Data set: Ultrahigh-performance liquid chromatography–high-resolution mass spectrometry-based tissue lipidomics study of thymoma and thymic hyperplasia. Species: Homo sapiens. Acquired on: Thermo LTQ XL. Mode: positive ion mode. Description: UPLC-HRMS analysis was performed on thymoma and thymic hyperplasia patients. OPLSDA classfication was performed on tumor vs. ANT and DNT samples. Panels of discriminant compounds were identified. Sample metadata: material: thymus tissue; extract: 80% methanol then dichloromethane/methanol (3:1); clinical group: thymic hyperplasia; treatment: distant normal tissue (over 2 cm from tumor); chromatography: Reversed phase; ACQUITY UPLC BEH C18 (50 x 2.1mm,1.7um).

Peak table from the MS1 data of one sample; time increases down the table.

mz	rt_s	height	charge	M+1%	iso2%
604.600	889	8.3e3	-	-	-
815.662	889	7.7e3	1	64	-
682.485	889	6.8e3	-	-	-
841.725	889	6.8e3	-	-	-
736.541	889	4.6e3	-	-	-
256.176	889	3.8e3	-	-	-
607.376	889	3.6e3	-	-	-
551.301	889	3.4e3	-	-	-
384.317	889	3.1e3	-	-	-
695.691	889	2.7e3	-	-	-
618.279	889	2.7e3	-	-	-
644.594	890	7.2e3	-	-	-
429.362	890	6.0e3	-	-	-
800.569	890	5.2e3	-	-	-
828.688	890	5.2e3	1	61	-
339.337	890	4.3e3	-	-	-
974.746	890	3.1e3	-	-	-
334.112	890	3.0e3	-	-	-
296.186	890	2.8e3	-	-	-
453.387	890	2.7e3	-	-	-
667.670	891	1.7e4	1	51	-
837.679	891	1.5e4	1	48	-
764.637	891	1.1e4	1	52	-
885.660	891	1.0e4	1	53	-
630.614	891	6.9e3	-	-	-
816.733	891	5.7e3	-	-	-
224.956	891	4.0e3	-	-	-
966.058	891	3.8e3	-	-	-
604.606	891	3.7e3	-	-	-
203.928	891	3.6e3	-	-	-
265.144	891	3.4e3	-	-	-
209.096	891	3.2e3	-	-	-
832.249	891	3.2e3	-	-	-
765.575	891	3.2e3	-	-	-
711.631	891	3.1e3	-	-	-
853.654	891	3.0e3	-	-	-
929.761	891	2.9e3	-	-	-
158.081	891	2.8e3	-	-	-
404.313	891	2.5e3	-	-	-
670.608	892	1.3e4	1	39	-
198.277	892	1.2e4	-	-	-
656.581	892	1.2e4	-	-	-
598.575	892	1.1e4	1	39	-
682.596	892	9.4e3	1	49	-
338.321	892	4.2e3	-	-	-
428.390	892	4.2e3	-	-	-
161.071	892	3.8e3	-	-	-
922.769	892	3.3e3	-	-	-
424.301	892	3.1e3	-	-	-
568.564	892	2.8e3	-	-	-
573.445	892	2.8e3	-	-	-
198.358	892	2.8e3	-	-	-
769.690	892	2.7e3	-	-	-
848.696	892	2.6e3	-	-	-
693.685	893	2.3e4	1	43	-
708.612	893	7.7e3	1	41	-
385.338	893	5.9e3	-	-	-
815.748	893	5.6e3	-	-	-
740.639	893	4.0e3	-	-	-
286.238	893	3.7e3	-	-	-
739.626	893	3.7e3	-	-	-
815.639	893	3.0e3	-	-	-
315.448	893	2.8e3	-	-	-
198.195	893	2.8e3	-	-	-
772.271	894	1.1e4	1	62	40
200.144	894	8.7e3	-	-	-
1031.969	894	4.3e3	1	71	-
685.433	894	3.4e3	-	-	-
736.644	894	3.3e3	-	-	-
136.061	894	3.2e3	-	-	-
600.518	894	2.5e3	-	-	-
631.620	895	4.4e3	-	-	-
838.701	895	3.2e3	-	-	-
445.399	895	2.9e3	-	-	-
384.366	896	8.1e3	-	-	-
386.360	896	3.3e3	-	-	-
964.898	897	3.2e4	1	58	16
780.669	897	6.8e3	-	-	-
471.414	897	6.3e3	-	-	-
151.035	897	5.9e3	-	-	-
778.653	897	5.5e3	-	-	-
429.355	897	5.4e3	-	-	-
628.549	897	4.9e3	-	-	-
903.746	897	3.8e3	-	-	-
966.043	897	3.6e3	-	-	-
834.716	897	3.6e3	-	-	-
194.117	897	3.5e3	-	-	-
923.771	897	3.3e3	-	-	-
300.202	897	3.2e3	-	-	-
724.607	897	3.1e3	-	-	-
913.768	897	2.9e3	-	-	-
610.622	897	2.7e3	-	-	-
597.599	897	2.6e3	-	-	-
200.146	898	8.3e3	-	-	-
802.629	898	4.8e3	-	-	-
186.149	898	3.3e3	-	-	-
870.693	898	3.2e3	-	-	-
384.389	898	3.1e3	-	-	-
947.771	898	3.0e3	-	-	-
812.696	899	2.4e4	1	39	-
906.258	899	2.0e4	1	71	60
794.685	899	7.3e3	-	-	-
384.384	899	4.9e3	-	-	-
338.317	899	4.3e3	-	-	-
712.607	899	4.0e3	-	-	-
919.914	899	3.8e3	-	-	-
860.733	899	3.6e3	-	-	-
384.305	899	3.3e3	-	-	-
808.665	899	3.1e3	-	-	-
145.017	900	3.5e3	-	-	-
144.102	900	3.5e3	-	-	-
392.293	900	2.7e3	-	-	-
911.733	900	2.6e3	-	-	-
620.632	901	1.8e4	1	41	-
200.148	901	7.2e3	-	-	-
596.596	901	6.3e3	-	-	-
790.670	901	4.9e3	-	-	-
920.918	901	3.9e3	-	-	-
425.373	901	3.0e3	-	-	-
922.769	902	4.3e3	-	-	-
256.175	902	4.2e3	-	-	-
146.117	902	3.9e3	-	-	-
151.096	902	3.1e3	-	-	-
158.081	902	2.8e3	-	-	-
423.306	903	1.0e4	-	-	-
752.638	903	7.1e3	-	-	-
624.627	903	6.1e3	-	-	-
172.064	903	4.7e3	-	-	-
117.138	903	4.2e3	-	-	-
950.803	903	3.3e3	-	-	-
782.651	903	3.0e3	-	-	-
198.274	904	9.4e3	-	-	-
754.654	904	4.1e3	-	-	-
822.717	904	3.4e3	-	-	-
429.377	905	7.4e3	-	-	-
384.374	905	5.9e3	-	-	-
949.787	905	4.5e3	-	-	-
428.391	905	4.3e3	-	-	-
318.943	905	4.3e3	-	-	-
948.784	905	4.2e3	-	-	-
182.165	905	3.3e3	-	-	-
1071.327	905	2.9e3	-	-	-
818.720	906	1.1e4	-	-	-
920.753	906	3.8e3	-	-	-
146.081	906	3.2e3	-	-	-
753.641	906	3.0e3	-	-	-
344.228	906	2.8e3	-	-	-
274.018	906	2.7e3	-	-	-
139.058	906	2.7e3	-	-	-
385.339	907	7.3e3	-	-	-
301.126	907	5.4e3	-	-	-
178.159	907	3.8e3	-	-	-
117.146	907	2.7e3	-	-	-
211.092	907	2.6e3	-	-	-
200.145	908	8.5e3	-	-	-
338.328	908	7.5e3	-	-	-
385.341	908	4.8e3	-	-	-
801.694	908	4.7e3	-	-	-
658.611	908	2.8e3	-	-	-
618.317	908	2.7e3	-	-	-
829.713	909	2.3e4	1	52	15
662.643	909	5.3e3	-	-	-
681.686	909	5.3e3	-	-	-
384.313	909	4.5e3	-	-	-
668.653	909	3.1e3	-	-	-
565.564	910	6.5e3	-	-	-
935.807	910	5.2e3	-	-	-
878.742	910	3.9e3	-	-	-
113.070	910	2.7e3	-	-	-
930.773	911	8.7e3	1	73	-
460.268	911	6.0e3	-	-	-
886.748	911	5.1e3	-	-	-
800.568	911	4.4e3	-	-	-
273.494	911	4.3e3	-	-	-
880.713	911	4.1e3	1	82	-
161.071	911	3.6e3	-	-	-
387.356	911	3.5e3	-	-	-
129.102	911	3.1e3	-	-	-
384.392	911	3.0e3	-	-	-
786.636	911	3.0e3	-	-	-
450.318	911	2.8e3	-	-	-
795.688	912	4.9e3	-	-	-
966.118	912	4.0e3	-	-	-
455.419	912	3.8e3	-	-	-
229.199	912	3.5e3	-	-	-
362.326	912	3.5e3	-	-	-
384.292	912	2.7e3	-	-	-
186.149	912	2.7e3	-	-	-
642.602	913	2.4e4	1	36	8
384.335	913	2.0e4	-	-	-
429.391	913	1.2e4	-	-	-
413.265	913	7.1e3	-	-	-
768.670	913	4.5e3	1	59	-
488.393	913	2.7e3	-	-	-
912.762	914	5.1e3	-	-	-
812.653	914	3.3e3	1	60	-
684.612	915	1.8e4	1	46	-
904.757	915	1.4e4	1	55	-
932.789	915	1.3e4	-	-	-
608.631	915	9.3e3	1	33	-
